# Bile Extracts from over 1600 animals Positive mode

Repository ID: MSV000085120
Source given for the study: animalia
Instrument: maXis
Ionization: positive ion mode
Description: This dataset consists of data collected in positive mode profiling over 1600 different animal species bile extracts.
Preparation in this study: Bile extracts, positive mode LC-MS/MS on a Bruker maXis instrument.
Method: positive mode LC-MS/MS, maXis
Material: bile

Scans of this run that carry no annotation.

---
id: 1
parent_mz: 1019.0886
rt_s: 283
peaks:
  464.2816: 55
  465.2864: 15
  466.2841: 5
  482.2929: 17
  483.2941: 9
  486.2667: 4
  500.3095: 7
  504.2755: 9
  522.2852: 100
  523.2916: 23
  524.2827: 8
  544.2709: 7
  545.2603: 3
  999.6138: 4

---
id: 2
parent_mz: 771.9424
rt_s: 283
peaks:
  339.2552: 7
  464.2834: 100
  465.2844: 36
  466.2788: 17
  482.2827: 9
  486.2625: 33
  487.2683: 8
  504.2733: 42
  505.2788: 18
  522.2804: 90
  523.2889: 35
  524.2940: 9
  544.2631: 10
  545.2628: 7

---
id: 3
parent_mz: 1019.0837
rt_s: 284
peaks:
  464.2813: 43
  465.2856: 12
  482.2926: 18
  483.2952: 5
  486.2663: 3
  500.2639: 2
  500.3096: 8
  504.2772: 9
  505.2761: 3
  522.2878: 100
  523.2896: 24
  524.2880: 6
  544.2588: 6
  999.6022: 3

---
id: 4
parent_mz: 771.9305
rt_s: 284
peaks:
  339.2742: 7
  464.2812: 88
  465.2850: 31
  466.2579: 7
  482.2920: 9
  486.2605: 23
  487.2584: 8
  502.2116: 8
  504.2822: 21
  505.2803: 10
  522.1957: 8
  522.2862: 100
  523.2874: 24
  524.2923: 15

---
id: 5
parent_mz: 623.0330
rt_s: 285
peaks:
  289.9436: 9
  331.9546: 12
  351.9615: 12
  393.9689: 23
  413.9773: 15
  415.9727: 12
  455.9863: 23
  457.9846: 6
  475.9937: 25
  477.9905: 45
  540.0057: 100
  541.0085: 12
  558.0182: 30
  623.0331: 93

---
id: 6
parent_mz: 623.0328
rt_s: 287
peaks:
  289.9445: 11
  331.9524: 12
  351.9590: 11
  393.9688: 24
  413.9768: 16
  415.9723: 15
  455.9854: 21
  457.9805: 7
  475.9916: 23
  477.9885: 40
  540.0058: 100
  541.0048: 9
  558.0187: 32
  623.0329: 93

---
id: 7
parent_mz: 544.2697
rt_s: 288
peaks:
  147.1002: 2
  184.0811: 2
  199.0803: 2
  229.0704: 2
  242.0027: 2
  295.0565: 2
  337.2557: 2
  372.2027: 2
  494.0195: 2
  526.2589: 3
  528.2697: 2
  542.1991: 2
  542.2549: 3
  544.2659: 100

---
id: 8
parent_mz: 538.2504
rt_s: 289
peaks:
  107.0503: 2
  148.0023: 4
  161.1276: 3
  255.2140: 2
  285.1737: 2
  486.2405: 3
  493.7263: 2
  502.2018: 4
  502.2333: 4
  504.2409: 3
  520.2365: 18
  521.2574: 4
  522.2325: 3
  538.2507: 100

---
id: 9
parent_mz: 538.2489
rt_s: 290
peaks:
  109.0270: 4
  109.1002: 4
  128.0087: 4
  148.0047: 8
  169.0999: 5
  175.1475: 4
  184.0763: 5
  211.1463: 4
  361.2277: 7
  502.2323: 14
  503.2253: 7
  520.2339: 21
  521.2456: 8
  538.2516: 100

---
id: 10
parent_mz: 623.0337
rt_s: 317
peaks:
  289.9434: 9
  331.9546: 12
  351.9562: 10
  393.9713: 22
  413.9786: 17
  415.9757: 9
  455.9897: 19
  457.9836: 6
  475.9936: 19
  477.9865: 35
  540.0052: 100
  540.9969: 11
  558.0186: 31
  623.0327: 100

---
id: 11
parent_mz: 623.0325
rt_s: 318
peaks:
  289.9421: 9
  331.9533: 14
  351.9625: 7
  393.9697: 23
  413.9771: 16
  415.9742: 18
  455.9869: 18
  475.9923: 20
  477.9913: 35
  540.0037: 96
  541.0065: 13
  558.0151: 34
  559.0217: 6
  623.0300: 100

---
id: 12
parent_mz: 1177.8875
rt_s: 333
peaks:
  339.2664: 3
  357.2768: 100
  358.2804: 26
  359.2849: 3
  375.2873: 14
  376.2904: 4
  785.5900: 2

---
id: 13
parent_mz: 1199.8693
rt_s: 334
peaks:
  357.2768: 4
  415.2801: 100
  416.2831: 25
  417.2881: 4
  433.2909: 27
  434.2941: 7
  807.5758: 5
  808.5806: 3

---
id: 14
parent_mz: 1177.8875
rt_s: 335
peaks:
  339.2685: 3
  357.2770: 100
  358.2819: 28
  359.2828: 3
  375.2870: 12
  376.2914: 3

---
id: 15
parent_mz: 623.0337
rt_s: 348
peaks:
  287.9434: 6
  289.9445: 7
  331.9555: 12
  351.9579: 10
  393.9701: 18
  413.9760: 19
  415.9715: 14
  455.9869: 16
  475.9938: 24
  477.9885: 40
  540.0046: 99
  541.0110: 12
  558.0213: 34
  623.0311: 100

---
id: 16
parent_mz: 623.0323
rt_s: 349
peaks:
  290.9329: 7
  331.9531: 15
  351.9664: 10
  393.9685: 24
  395.9673: 7
  413.9753: 18
  415.9727: 18
  455.9874: 21
  475.9925: 20
  477.9888: 39
  540.0056: 100
  541.0079: 12
  558.0172: 33
  623.0298: 81

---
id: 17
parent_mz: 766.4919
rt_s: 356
peaks:
  104.1076: 42
  105.1060: 7
  184.0731: 22
  185.0827: 4
  313.2808: 4
  459.2439: 59
  460.2534: 11
  461.2181: 4
  496.3434: 16
  497.3451: 9
  518.2052: 9
  518.3187: 100
  519.3207: 32
  520.3256: 11

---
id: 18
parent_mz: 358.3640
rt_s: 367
peaks:
  96.9983: 8
  106.0799: 10
  120.0533: 7
  133.0656: 7
  133.1024: 10
  135.1169: 6
  227.1141: 7
  227.1685: 5
  296.3270: 5
  298.9717: 6
  315.2675: 6
  340.2920: 7
  340.3573: 20
  358.3638: 100

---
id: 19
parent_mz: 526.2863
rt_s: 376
peaks:
  142.9487: 13
  155.0100: 8
  167.9826: 32
  176.9917: 8
  181.0982: 8
  184.0727: 100
  185.0794: 8
  185.9874: 23
  215.1752: 9
  228.9721: 9
  339.2856: 9
  465.2473: 11
  483.2478: 16
  526.2933: 36

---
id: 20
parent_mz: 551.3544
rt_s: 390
peaks:
  104.1055: 4
  124.9984: 1
  171.0632: 2
  184.0723: 30
  185.0769: 1
  195.0028: 1
  199.0952: 1
  208.0009: 2
  287.1469: 1
  341.3049: 3
  342.3065: 2
  461.2611: 5
  462.2581: 1
  551.3528: 100

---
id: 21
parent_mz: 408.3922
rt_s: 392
peaks:
  109.1020: 12
  126.0670: 18
  292.2956: 100
  293.2858: 11
  293.3073: 12
  294.3112: 74
  295.3069: 38
  307.3116: 9
  324.3291: 27
  335.3430: 73
  336.3358: 19
  365.3493: 8
  376.3289: 97
  377.3245: 16

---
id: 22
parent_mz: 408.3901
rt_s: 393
peaks:
  109.1001: 5
  111.1164: 5
  126.0669: 5
  292.2986: 41
  293.2991: 10
  294.3147: 48
  295.3121: 11
  305.2902: 7
  306.3121: 6
  324.3278: 11
  335.3416: 36
  336.3469: 7
  376.3318: 100
  377.3309: 25

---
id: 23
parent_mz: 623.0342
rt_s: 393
peaks:
  239.0114: 11
  289.9440: 8
  331.9534: 7
  351.9611: 9
  393.9692: 20
  413.9760: 13
  415.9795: 14
  455.9794: 13
  475.9920: 27
  477.9893: 38
  540.0081: 100
  541.0090: 12
  558.0146: 28
  623.0316: 76

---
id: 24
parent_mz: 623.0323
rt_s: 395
peaks:
  239.0128: 10
  289.9460: 8
  331.9553: 10
  351.9587: 7
  393.9719: 26
  413.9769: 12
  415.9724: 16
  455.9890: 22
  475.9928: 20
  477.9926: 27
  540.0049: 100
  541.0109: 9
  558.0165: 31
  623.0323: 82

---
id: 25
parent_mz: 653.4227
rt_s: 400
peaks:
  175.1527: 3
  184.0765: 9
  246.0968: 2
  261.1910: 3
  341.3040: 2
  477.2089: 4
  479.3541: 10
  553.2865: 3
  622.0330: 2
  651.4094: 3
  653.4252: 100

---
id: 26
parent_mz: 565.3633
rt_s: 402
peaks:
  95.0897: 4
  144.0814: 4
  171.0602: 4
  184.0681: 5
  185.1152: 3
  194.9948: 4
  210.0541: 4
  303.1458: 4
  308.2992: 3
  311.2962: 4
  368.3518: 13
  490.4371: 4
  563.3237: 4
  565.3700: 100

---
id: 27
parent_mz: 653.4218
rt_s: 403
peaks:
  149.1313: 3
  151.0325: 4
  184.0735: 21
  217.1182: 4
  238.9765: 4
  349.2668: 3
  408.8608: 4
  478.2283: 4
  479.3596: 9
  625.0898: 4
  653.4254: 100

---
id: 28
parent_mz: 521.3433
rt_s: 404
peaks:
  104.1070: 24
  124.9979: 5
  163.0178: 2
  184.0723: 100
  185.0712: 4
  199.0421: 2
  258.1065: 4
  341.2197: 2
  341.3080: 3
  521.3389: 38

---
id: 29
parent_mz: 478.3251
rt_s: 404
peaks:
  107.0873: 32
  127.0517: 21
  179.0856: 36
  210.0566: 21
  306.2376: 21
  306.3079: 55
  308.3405: 40
  309.3330: 23
  324.3235: 100
  325.3239: 22
  341.3013: 23
  343.2081: 33
  381.0675: 21
  478.3274: 75

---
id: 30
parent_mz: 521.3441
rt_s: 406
peaks:
  104.1088: 7
  111.0453: 2
  125.0014: 4
  167.0639: 2
  171.0469: 3
  184.0730: 100
  258.1082: 3
  341.3125: 3
  421.1995: 3
  422.2185: 3
  459.2392: 3
  486.2558: 2
  506.3393: 3
  521.3373: 32

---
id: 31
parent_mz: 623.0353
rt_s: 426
peaks:
  269.9333: 7
  331.9499: 13
  391.9753: 7
  393.9713: 25
  413.9789: 14
  415.9695: 17
  455.9865: 20
  457.9900: 7
  475.9904: 26
  477.9900: 61
  540.0077: 100
  541.0062: 14
  558.0197: 42
  623.0344: 100

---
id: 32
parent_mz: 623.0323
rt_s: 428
peaks:
  289.9395: 11
  331.9546: 11
  351.9566: 11
  393.9699: 21
  395.9664: 7
  413.9796: 14
  415.9716: 17
  455.9876: 28
  475.9908: 25
  477.9860: 39
  540.0062: 100
  540.9902: 8
  558.0112: 32
  623.0291: 98

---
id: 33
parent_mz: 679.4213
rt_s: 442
peaks:
  144.0667: 4
  184.0741: 17
  255.1556: 3
  288.8861: 4
  301.1826: 3
  370.9964: 4
  373.2151: 5
  375.2276: 7
  439.3440: 3
  622.0127: 4
  679.4178: 100

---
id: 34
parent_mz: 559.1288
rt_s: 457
peaks:
  166.0833: 2
  177.1084: 2
  223.0530: 3
  227.0101: 3
  299.0533: 4
  301.0582: 3
  358.0646: 2
  378.2313: 3
  559.1318: 100

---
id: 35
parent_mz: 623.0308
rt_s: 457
peaks:
  289.9446: 9
  311.9488: 8
  331.9493: 10
  351.9650: 14
  393.9719: 31
  413.9750: 19
  415.9695: 17
  455.9864: 23
  475.9933: 20
  477.9905: 40
  540.0059: 100
  541.0107: 9
  558.0167: 38
  623.0319: 86

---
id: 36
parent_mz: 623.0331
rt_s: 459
peaks:
  289.9431: 13
  329.9625: 10
  331.9335: 8
  351.9547: 9
  393.9710: 17
  413.9711: 13
  415.9698: 12
  455.9877: 26
  475.9869: 21
  477.9911: 42
  540.0049: 78
  541.0097: 12
  558.0171: 35
  623.0327: 100

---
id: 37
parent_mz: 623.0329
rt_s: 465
peaks:
  331.9533: 11
  351.9650: 9
  393.9641: 25
  395.9667: 10
  413.9779: 21
  415.9691: 15
  449.3705: 9
  455.9875: 25
  475.9949: 17
  477.9862: 40
  540.0040: 100
  541.0090: 13
  558.0167: 43
  623.0314: 85

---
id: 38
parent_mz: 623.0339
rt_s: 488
peaks:
  289.9435: 9
  351.9566: 13
  353.9552: 9
  393.9720: 22
  413.9721: 9
  415.9731: 21
  455.9887: 23
  457.9851: 9
  475.9910: 30
  477.9934: 40
  540.0027: 100
  541.0127: 15
  558.0121: 34
  623.0308: 82

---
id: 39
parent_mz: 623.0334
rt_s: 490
peaks:
  331.9507: 13
  351.9656: 10
  393.9637: 23
  413.9680: 17
  415.9691: 21
  455.9909: 19
  457.9813: 11
  475.9908: 28
  477.9836: 50
  539.9247: 13
  540.0059: 100
  541.0060: 12
  558.0198: 42
  623.0353: 98

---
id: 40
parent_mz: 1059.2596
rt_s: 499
peaks:
  158.9660: 10
  184.0754: 7
  226.0467: 6
  226.9348: 7
  226.9503: 10
  239.0800: 13
  299.0655: 16
  355.0705: 6
  356.0775: 6
  357.0694: 9
  358.0619: 7
  359.0204: 6
  418.0385: 6
  1059.2517: 100

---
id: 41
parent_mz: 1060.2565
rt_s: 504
peaks:
  135.0059: 5
  158.9668: 5
  169.0353: 4
  225.0431: 8
  226.9502: 12
  239.0951: 7
  288.8953: 4
  299.0577: 8
  300.0628: 4
  355.0668: 8
  356.0708: 7
  777.6191: 4
  835.6672: 5
  1060.2554: 100

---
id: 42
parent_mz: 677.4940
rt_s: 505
peaks:
  135.0050: 6
  141.0474: 5
  158.9655: 12
  184.0707: 53
  200.9528: 34
  226.9585: 10
  268.9450: 5
  270.9662: 5
  337.9492: 5
  402.2780: 6
  475.9610: 5
  677.4961: 100

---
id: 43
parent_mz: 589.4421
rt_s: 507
peaks:
  127.0373: 10
  171.0622: 6
  184.8831: 19
  252.8751: 14
  327.8199: 6
  475.0154: 5
  517.5168: 6
  589.4395: 100

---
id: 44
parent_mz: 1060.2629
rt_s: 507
peaks:
  225.0400: 7
  239.0896: 6
  240.0780: 4
  241.0872: 4
  270.9843: 5
  299.0574: 6
  301.0683: 6
  355.0614: 6
  356.0677: 5
  359.0200: 5
  361.0316: 4
  378.9110: 5
  429.0830: 7
  1060.2592: 100

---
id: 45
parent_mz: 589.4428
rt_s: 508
peaks:
  132.9830: 5
  184.8326: 5
  184.8879: 11
  188.0632: 4
  252.8725: 7
  346.7780: 4
  558.5185: 4
  587.5330: 5
  589.4445: 100

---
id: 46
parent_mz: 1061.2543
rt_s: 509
peaks:
  146.9799: 5
  190.9030: 3
  200.9531: 5
  216.9177: 4
  226.9500: 10
  239.0927: 6
  299.0563: 4
  357.0719: 4
  430.0885: 4
  454.8463: 4
  456.8239: 4
  514.8043: 3
  1059.2520: 66
  1061.2502: 100

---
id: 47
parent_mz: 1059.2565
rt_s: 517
peaks:
  158.9639: 6
  225.0427: 9
  226.9508: 9
  239.0931: 17
  240.0973: 6
  241.0894: 7
  299.0636: 13
  355.0710: 11
  356.0654: 8
  359.0242: 6
  431.0877: 6
  503.1056: 6
  722.5363: 6
  1059.2622: 100

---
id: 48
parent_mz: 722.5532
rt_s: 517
peaks:
  135.0165: 2
  158.9572: 3
  174.9423: 5
  184.0734: 20
  184.8887: 3
  203.1649: 3
  226.9577: 3
  244.9828: 5
  270.9784: 5
  301.1341: 2
  320.2700: 3
  320.8555: 3
  352.8197: 3
  722.5548: 100

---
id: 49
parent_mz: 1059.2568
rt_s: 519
peaks:
  167.0562: 6
  225.0443: 5
  226.9448: 8
  239.0918: 6
  240.0776: 5
  299.0580: 10
  355.0769: 8
  356.0655: 6
  357.0686: 7
  359.0314: 9
  429.0800: 7
  430.0960: 6
  503.1136: 5
  1059.2495: 100

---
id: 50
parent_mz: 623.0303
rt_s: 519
peaks:
  198.1475: 9
  331.9490: 13
  351.9558: 13
  393.9796: 23
  413.9786: 17
  415.9792: 17
  455.9821: 18
  475.9919: 26
  477.9896: 38
  539.9348: 19
  540.0069: 100
  541.0110: 15
  558.0176: 23
  623.0337: 98

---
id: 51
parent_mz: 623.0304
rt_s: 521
peaks:
  290.9285: 12
  331.9489: 18
  351.9582: 16
  353.9525: 12
  393.9715: 24
  413.9724: 11
  415.9705: 11
  455.9882: 28
  475.9919: 21
  477.9865: 46
  539.9448: 18
  540.0062: 100
  558.0197: 27
  623.0352: 84

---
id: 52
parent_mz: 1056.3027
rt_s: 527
peaks:
  167.0538: 19
  226.9477: 29
  239.0920: 100
  241.0938: 22
  295.0901: 16
  299.0223: 16
  299.0627: 79
  300.0498: 15
  355.0699: 83
  356.0652: 35
  357.0673: 20
  359.0264: 37
  373.0800: 24
  429.0981: 35

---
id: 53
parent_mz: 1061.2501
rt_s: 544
peaks:
  158.9607: 6
  200.9506: 6
  216.9162: 6
  226.9397: 10
  270.9797: 7
  355.0436: 6
  356.0675: 5
  357.0634: 8
  362.9116: 6
  420.8923: 7
  430.9086: 7
  1059.0333: 5
  1059.2633: 76
  1061.2532: 100

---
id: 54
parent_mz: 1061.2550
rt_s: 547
peaks:
  158.9677: 5
  167.0577: 5
  216.9242: 7
  225.0454: 5
  226.9495: 10
  239.0910: 8
  299.0601: 7
  355.0358: 4
  355.0814: 11
  357.0728: 7
  446.8204: 4
  1059.1476: 16
  1059.2686: 81
  1061.2584: 100

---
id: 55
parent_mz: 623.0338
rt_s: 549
peaks:
  158.9632: 16
  216.9224: 33
  226.9512: 35
  287.9357: 14
  289.9436: 15
  393.9747: 23
  415.9587: 21
  455.9774: 20
  475.9962: 28
  477.9473: 13
  477.9882: 60
  540.0028: 77
  558.0153: 28
  623.0350: 100

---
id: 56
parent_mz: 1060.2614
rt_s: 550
peaks:
  167.0548: 6
  225.0327: 5
  226.0424: 4
  239.0950: 13
  240.0846: 4
  299.0596: 5
  300.0614: 4
  301.0661: 6
  355.0743: 12
  357.0765: 6
  361.0281: 5
  430.0784: 5
  505.1128: 6
  1060.2527: 100

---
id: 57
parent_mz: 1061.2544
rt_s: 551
peaks:
  223.0680: 3
  226.9596: 4
  239.0859: 7
  300.0594: 4
  301.0408: 3
  302.0556: 4
  355.0700: 7
  356.0617: 3
  357.0687: 6
  360.0255: 3
  361.0335: 3
  1059.0529: 6
  1059.2584: 100
  1061.2522: 99

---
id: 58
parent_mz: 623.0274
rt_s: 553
peaks:
  158.9642: 11
  216.9252: 11
  226.9474: 18
  289.9377: 11
  331.9406: 12
  393.9778: 31
  415.9718: 16
  455.9838: 16
  475.9991: 34
  477.9892: 41
  539.9316: 14
  540.0110: 100
  558.0124: 29
  623.0348: 85

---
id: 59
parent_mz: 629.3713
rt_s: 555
peaks:
  158.9647: 10
  172.0271: 4
  184.8825: 6
  200.9573: 7
  216.9205: 5
  218.9248: 6
  226.9502: 16
  258.9282: 4
  303.2076: 4
  320.8657: 4
  347.2203: 4
  357.0735: 3
  429.3065: 4
  629.3738: 100

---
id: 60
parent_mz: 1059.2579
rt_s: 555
peaks:
  158.9677: 17
  167.0518: 12
  226.9532: 16
  239.0895: 22
  240.0903: 10
  299.0621: 23
  355.0701: 25
  356.0625: 34
  357.0664: 16
  359.0093: 14
  360.0251: 17
  373.0711: 10
  429.0927: 16
  1059.2628: 100

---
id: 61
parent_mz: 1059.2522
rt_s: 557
peaks:
  167.0551: 9
  221.0805: 11
  226.9530: 10
  239.0978: 32
  299.0539: 26
  300.0287: 9
  301.0574: 12
  355.0615: 16
  356.0609: 11
  359.0457: 10
  360.0297: 9
  420.8897: 11
  429.0844: 22
  1059.2498: 100

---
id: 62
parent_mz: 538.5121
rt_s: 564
peaks:
  95.0822: 4
  158.9628: 5
  200.9524: 26
  239.0012: 5
  252.2587: 9
  256.2628: 6
  264.2053: 6
  264.2674: 100
  265.2698: 27
  282.2781: 17
  311.2883: 7
  536.6039: 12

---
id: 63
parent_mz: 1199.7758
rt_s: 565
peaks:
  760.7641: 1
  1196.8257: 1
  1197.5558: 1
  1197.6610: 2
  1197.7344: 4
  1197.7839: 4
  1199.7751: 100

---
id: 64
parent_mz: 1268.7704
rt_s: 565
peaks:
  1199.3207: 3
  1199.4667: 3
  1199.5146: 4
  1199.7717: 100
  1200.4698: 4
  1200.6003: 3
  1200.7748: 74
  1201.7992: 25
  1202.6826: 3
  1202.7705: 7
  1203.7850: 5
  1268.7861: 3

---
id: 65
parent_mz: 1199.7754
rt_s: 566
peaks:
  457.8470: 2
  516.0471: 1
  675.3682: 1
  921.5537: 2
  1197.2043: 2
  1197.6115: 2
  1197.6782: 1
  1199.7764: 100

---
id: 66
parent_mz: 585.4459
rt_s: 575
peaks:
  134.9971: 13
  148.9587: 6
  158.9493: 10
  158.9652: 19
  165.0972: 7
  176.0697: 9
  200.9550: 6
  216.9295: 12
  226.9501: 22
  243.9410: 9
  252.2587: 7
  311.8316: 8
  519.4558: 7
  585.4459: 100

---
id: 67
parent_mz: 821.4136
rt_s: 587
peaks:
  226.9528: 2
  685.2497: 3
  685.4358: 100
  686.4410: 57
  687.4438: 14
  688.4607: 2

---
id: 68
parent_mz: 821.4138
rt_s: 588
peaks:
  226.9595: 2
  685.4388: 100
  686.3117: 3
  686.4370: 41
  687.4415: 12

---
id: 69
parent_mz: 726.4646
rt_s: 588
peaks:
  685.4342: 100
  686.4376: 45
  687.4407: 11

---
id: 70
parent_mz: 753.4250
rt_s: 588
peaks:
  200.9532: 3
  216.9192: 5
  226.9459: 7
  495.2724: 5
  685.2398: 5
  685.3229: 7
  685.4330: 100
  686.2307: 3
  686.4359: 47
  687.3755: 6
  687.4366: 11
  688.4410: 4
  726.4664: 5
  727.4746: 3

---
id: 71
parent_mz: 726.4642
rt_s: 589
peaks:
  685.4343: 100
  686.4375: 45
  687.4406: 11

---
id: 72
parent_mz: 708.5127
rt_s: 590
peaks:
  158.9661: 12
  200.9543: 16
  226.9547: 23
  439.2067: 21
  495.1783: 12
  495.2662: 96
  496.2731: 20
  551.1935: 12
  551.3232: 100
  552.3306: 47
  607.3884: 55
  608.3821: 26
  663.4495: 35
  664.4615: 25

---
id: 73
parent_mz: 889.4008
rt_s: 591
peaks:
  134.9945: 6
  158.9146: 7
  158.9683: 28
  206.8880: 7
  216.9220: 7
  218.9230: 7
  226.9528: 100
  227.9522: 8
  360.0154: 6
  378.9918: 6
  559.4089: 6
  685.4398: 33
  686.4465: 25
  824.5223: 7

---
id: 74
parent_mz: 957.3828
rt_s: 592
peaks:
  158.9351: 4
  158.9640: 24
  216.9087: 5
  218.9226: 6
  226.9522: 100
  227.9460: 5
  270.9659: 5
  274.9097: 4
  294.9406: 21
  299.1846: 16
  408.9747: 5
  685.4335: 13
  687.4338: 4
  955.7558: 7

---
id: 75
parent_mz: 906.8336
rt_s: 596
peaks:
  158.9348: 4
  158.9618: 14
  200.9563: 4
  226.8980: 3
  226.9500: 100
  227.9430: 6
  294.9333: 13
  362.9246: 20
  373.2093: 3
  430.9131: 13
  498.9017: 10
  600.7793: 3
  685.4275: 4
  840.6494: 5

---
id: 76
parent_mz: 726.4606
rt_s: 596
peaks:
  685.3051: 5
  685.4330: 100
  686.4385: 43
  687.4446: 10
  726.4587: 2

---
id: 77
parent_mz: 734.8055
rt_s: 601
peaks:
  132.9826: 5
  134.9995: 10
  158.9627: 37
  175.0330: 6
  200.9233: 6
  200.9529: 7
  226.9502: 100
  242.9427: 5
  256.9130: 6
  270.9808: 12
  274.9292: 5
  294.9398: 19
  362.9187: 10
  430.9233: 10

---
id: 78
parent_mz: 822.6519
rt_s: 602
peaks:
  135.0028: 7
  148.0282: 6
  216.9210: 12
  218.9227: 9
  226.9488: 46
  228.9530: 5
  270.9787: 8
  276.9539: 7
  300.2661: 5
  685.3320: 6
  685.3724: 9
  685.4304: 29
  686.4239: 12
  822.6405: 100

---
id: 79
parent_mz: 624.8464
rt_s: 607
peaks:
  158.9643: 13
  216.9138: 16
  218.9208: 10
  226.9534: 50
  227.9512: 8
  413.9676: 9
  456.9849: 7
  475.9835: 7
  477.9920: 6
  539.9941: 14
  558.0095: 6
  622.0252: 100
  623.0028: 11
  623.0374: 13

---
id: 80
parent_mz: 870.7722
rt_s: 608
peaks:
  158.9640: 26
  200.9522: 15
  226.9509: 100
  268.9605: 9
  269.9949: 7
  270.9762: 15
  294.9433: 6
  336.9123: 9
  362.8791: 10
  362.9196: 17
  392.8734: 6
  396.8772: 7
  430.9145: 11
  462.8901: 6

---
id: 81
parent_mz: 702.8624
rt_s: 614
peaks:
  158.9648: 30
  162.0499: 4
  226.8829: 2
  226.9511: 100
  294.9356: 11
  362.9295: 10
  364.8914: 3
  430.9182: 2

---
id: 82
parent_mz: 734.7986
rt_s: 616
peaks:
  120.9889: 7
  158.9624: 40
  172.0172: 6
  172.9797: 6
  200.9542: 21
  226.9493: 100
  227.9584: 7
  270.9712: 18
  294.8795: 11
  294.9473: 9
  324.8873: 7
  342.9078: 6
  430.8671: 7
  460.8757: 6

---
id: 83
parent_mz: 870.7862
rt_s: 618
peaks:
  133.9973: 5
  158.9606: 15
  200.9303: 6
  200.9547: 6
  226.9502: 100
  227.9620: 5
  270.9767: 16
  294.9424: 10
  362.9255: 11
  394.8898: 4
  430.8302: 6
  430.8970: 11
  498.8886: 5
  566.8868: 5

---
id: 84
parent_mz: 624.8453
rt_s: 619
peaks:
  158.9656: 21
  200.9480: 5
  216.9245: 29
  218.9214: 7
  226.9531: 32
  416.9552: 5
  477.9824: 7
  539.9805: 6
  540.0194: 15
  558.0238: 6
  621.8710: 8
  622.0316: 100
  622.9324: 5
  623.0312: 20

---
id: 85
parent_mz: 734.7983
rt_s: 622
peaks:
  134.9997: 6
  158.9631: 28
  162.0457: 7
  201.9498: 7
  226.9158: 17
  226.9504: 100
  227.9539: 13
  244.9489: 5
  270.9811: 12
  312.0479: 6
  336.9259: 5
  362.9223: 10
  421.8880: 5
  430.9115: 7

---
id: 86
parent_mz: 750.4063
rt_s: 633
peaks:
  158.9630: 6
  216.8793: 6
  216.9197: 6
  226.9578: 18
  270.9805: 13
  406.9606: 4
  694.3458: 4
  709.1917: 5
  709.2658: 7
  709.3756: 100
  710.3867: 51
  711.3868: 52
  712.3943: 17
  750.4171: 4

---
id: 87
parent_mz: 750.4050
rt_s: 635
peaks:
  134.9964: 8
  158.9602: 9
  216.9202: 8
  226.9529: 21
  270.9767: 4
  616.5797: 5
  693.3286: 4
  709.2068: 9
  709.3824: 100
  710.2570: 6
  710.3806: 30
  711.3737: 47
  712.3820: 20
  713.3669: 4

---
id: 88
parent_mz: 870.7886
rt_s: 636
peaks:
  158.9641: 15
  200.9395: 8
  226.9510: 100
  270.9805: 8
  294.8983: 8
  294.9402: 25
  336.9237: 7
  362.9234: 20
  430.9104: 14
  460.8609: 6
  464.9753: 6
  596.8261: 6
  868.5892: 9
  868.6646: 7

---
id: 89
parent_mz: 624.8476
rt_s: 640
peaks:
  158.9633: 10
  200.9543: 7
  216.8980: 6
  216.9233: 17
  226.9494: 41
  340.3532: 5
  415.9758: 7
  477.9377: 6
  477.9765: 13
  539.9935: 12
  541.0047: 5
  558.0140: 6
  622.0270: 100
  623.0280: 16

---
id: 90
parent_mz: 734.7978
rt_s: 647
peaks:
  120.9860: 6
  158.9312: 7
  158.9646: 54
  159.9715: 9
  176.0656: 7
  200.9493: 12
  226.9495: 100
  227.9577: 6
  270.9722: 19
  294.9325: 9
  324.9019: 13
  362.9202: 20
  673.4871: 7
  691.5168: 7

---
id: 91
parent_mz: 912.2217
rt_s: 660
peaks:
  135.0020: 11
  158.9547: 9
  168.0576: 9
  216.9174: 10
  226.9504: 37
  239.0964: 12
  241.0926: 15
  242.0877: 9
  270.9734: 12
  298.0219: 9
  299.0568: 12
  355.0058: 8
  359.0357: 15
  912.2141: 100
